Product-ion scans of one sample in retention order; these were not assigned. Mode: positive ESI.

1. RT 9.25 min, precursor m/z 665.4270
strong (>30%): 623.712 530.341 207.066 648.250 379.172 619.255 426.228 491.808 175.087 649.298 225.037 247.059 644.354 149.130 392.715 498.836 565.843
medium (5-30%): 243.144 415.272 602.244 624.048 291.195 375.183 404.917 583.171 602.325 608.285 621.407 631.321 138.056 332.191

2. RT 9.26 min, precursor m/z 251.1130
strong (>30%): 195.118 180.096 165.075 181.102 223.111 167.085
medium (5-30%): 166.077 182.116 165.067 153.075 218.111 203.083 94.081 223.125 179.086 178.077 208.124 233.134 135.119 223.150 192.096 231.132 233.144 144.101 193.110 194.118 115.061 189.084 77.043 214.099 107.089 196.113 141.072 207.125 210.089 166.070

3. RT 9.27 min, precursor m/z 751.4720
strong (>30%): 670.315 669.312
medium (5-30%): 688.326 417.215 357.146 694.317 679.489 425.220 583.813 687.329 177.126 570.725 384.662 434.127 596.719 655.353 704.253 643.331 649.261 688.309 689.342 379.120 691.297 692.406 204.078 392.123 687.299 712.171 614.929 680.325 255.162 265.108 360.145 462.387 535.260 539.928

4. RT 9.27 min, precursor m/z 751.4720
strong (>30%): 751.483 670.318
medium (5-30%): 669.312 734.531
weak (<5%): 566.736 669.338 429.294 687.341 585.367 632.991 415.218 675.108 692.315 315.177 671.323 415.689 552.640 595.848 688.319 691.328 603.838 417.218 711.369 735.494 86.093 149.026 181.130 706.052 175.104 298.110 309.064 353.195 383.163 711.269 89.060 298.133

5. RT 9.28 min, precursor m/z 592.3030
strong (>30%): 297.189 351.254 251.067 155.128 179.107 520.363 535.200 89.061 557.270 574.227 241.043 297.245 327.197 446.058 522.336 413.761 453.772 558.255 296.157 511.203 530.356 551.243 474.142 533.334 580.192 173.115 193.087 255.104 305.183 503.436
medium (5-30%): 314.243 444.325 201.126 212.106 369.206

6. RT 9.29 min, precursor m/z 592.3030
strong (>30%): 491.259 308.148 238.181 195.162 224.170 535.267 373.230 141.137 299.081 459.244 386.303 102.067 353.223 583.041 587.655 161.130 278.158 281.134 309.156 460.348 126.126 211.112 272.146 347.226 452.184 464.060 510.667 571.966 233.129 313.834 483.260 512.243
medium (5-30%): 133.085 209.111 263.168 395.182

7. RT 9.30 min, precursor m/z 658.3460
strong (>30%): 507.532 617.407 347.175 550.262 431.374 436.979 625.205 617.318 188.078 577.319 346.175 299.199 575.978 509.244 571.367 577.190 111.041 615.342 367.975 419.232
medium (5-30%): 59.050 199.128 466.219 491.803 501.314 593.122 601.446 642.013 602.274 617.248 156.175 394.167 402.232 453.122 497.221 642.345

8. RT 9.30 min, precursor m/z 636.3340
strong (>30%): 89.060 237.169 619.374 450.150 627.915 358.147 131.093 295.177 390.215 467.315 157.090 204.109 442.315
medium (5-30%): 259.090 315.259 177.106 257.140 357.148 430.241 142.063 223.137 338.748 179.060 215.103 418.128 619.233 619.511 349.246 102.062 339.197 538.341 174.100 279.176 426.219 451.249 572.985

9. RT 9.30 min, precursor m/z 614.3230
strong (>30%): 614.329
medium (5-30%): 609.264 87.044
weak (<5%): 393.204 133.093 455.247 337.180 574.262 530.769 606.809 354.271 555.259 117.085 155.100 149.025 429.209 114.106 332.265 144.086 261.147 461.301 305.191 329.166 397.135 140.077 219.035 415.247 199.094 199.127 239.143 105.068 345.921 364.256 453.219 495.373

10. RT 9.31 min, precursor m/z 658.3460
strong (>30%): 102.077 133.088 617.316 251.139 355.218 131.080 618.340 124.079 89.059 133.095 351.161 482.279 615.163 149.018 347.175 576.326 641.163
medium (5-30%): 301.255 129.069 609.751 645.299 424.195 551.749 578.389 163.110 357.139 640.984

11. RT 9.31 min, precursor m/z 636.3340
strong (>30%): 133.085 475.284 595.316 593.323 302.203 348.250 463.248 567.310 155.101 450.155 430.896 102.071 616.390 80.061 601.375 80.053 314.247 527.238 144.077 542.390 595.279 330.187 453.120 457.218 620.448 628.809
medium (5-30%): 262.131 426.477 509.246 527.282 145.065 338.202 354.218 575.225 185.075 232.083

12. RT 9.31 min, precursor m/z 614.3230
strong (>30%): 223.130 133.088 87.045 489.243 171.107 374.252 473.276 124.082 486.291 336.096 511.198 579.265 305.104 533.265 462.303
medium (5-30%): 338.192 371.211 541.690 573.340 112.110 215.104 227.166 297.160 446.778 532.141 265.118 539.233 573.259 80.055 205.765 325.160 446.060 573.202

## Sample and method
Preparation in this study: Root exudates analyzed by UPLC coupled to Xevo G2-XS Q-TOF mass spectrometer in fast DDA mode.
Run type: pooled QC
Title: CoverCrop RootExudates LCMS/MS DDA
Repository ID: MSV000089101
